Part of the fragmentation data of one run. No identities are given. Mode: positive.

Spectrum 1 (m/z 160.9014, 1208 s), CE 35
mz,intensity
55.886,36
56.560,39
62.179,40
63.140,37
75.262,39
115.274,38
116.736,36
118.069,39
130.221,46
142.273,50
148.896,47
160.902,100

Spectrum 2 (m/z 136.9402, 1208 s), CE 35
mz,intensity
60.989,34
62.987,35
79.054,36
81.070,100
95.086,53

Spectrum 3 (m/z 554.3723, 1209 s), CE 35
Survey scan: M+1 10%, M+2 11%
mz,intensity
61.069,30
67.945,33
148.993,30
176.876,46
252.296,35
298.081,38
321.739,32
374.774,33
408.418,30
554.376,100

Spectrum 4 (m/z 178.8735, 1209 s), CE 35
mz,intensity
63.893,76
88.022,100
91.054,95
161.117,68
177.032,60
178.873,69

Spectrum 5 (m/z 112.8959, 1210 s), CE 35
mz,intensity
96.960,37
101.942,29
106.864,28
112.896,100

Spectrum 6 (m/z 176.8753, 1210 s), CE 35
mz,intensity
114.961,11
115.003,12
136.974,12
176.876,100

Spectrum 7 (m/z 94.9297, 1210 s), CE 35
mz,intensity
50.391,45
53.998,100
55.580,44
64.156,48
77.699,42

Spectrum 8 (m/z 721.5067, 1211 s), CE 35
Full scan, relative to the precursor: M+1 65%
mz,intensity
59.061,100
70.010,7
102.078,7
158.850,7
176.876,18
178.794,7
182.912,8
237.797,8
342.388,7
404.427,8
455.213,8

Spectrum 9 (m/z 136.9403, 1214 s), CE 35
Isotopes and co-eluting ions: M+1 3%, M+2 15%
mz,intensity
58.090,57
71.956,63
81.070,100
95.086,83
113.914,57

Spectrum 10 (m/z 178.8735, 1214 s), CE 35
mz,intensity
63.080,43
88.022,100
91.055,75
119.049,49
149.978,69
149.994,49
150.001,53
150.009,49
178.874,88

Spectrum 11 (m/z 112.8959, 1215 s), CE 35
mz,intensity
57.679,26
57.691,34
58.784,34
60.094,31
65.915,31
92.786,27
94.682,38
112.896,100

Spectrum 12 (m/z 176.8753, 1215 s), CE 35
mz,intensity
112.844,11
130.048,12
170.945,12
176.876,100

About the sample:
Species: Vibrio cholerae
Instrument: Thermo Fusion Orbitrap
This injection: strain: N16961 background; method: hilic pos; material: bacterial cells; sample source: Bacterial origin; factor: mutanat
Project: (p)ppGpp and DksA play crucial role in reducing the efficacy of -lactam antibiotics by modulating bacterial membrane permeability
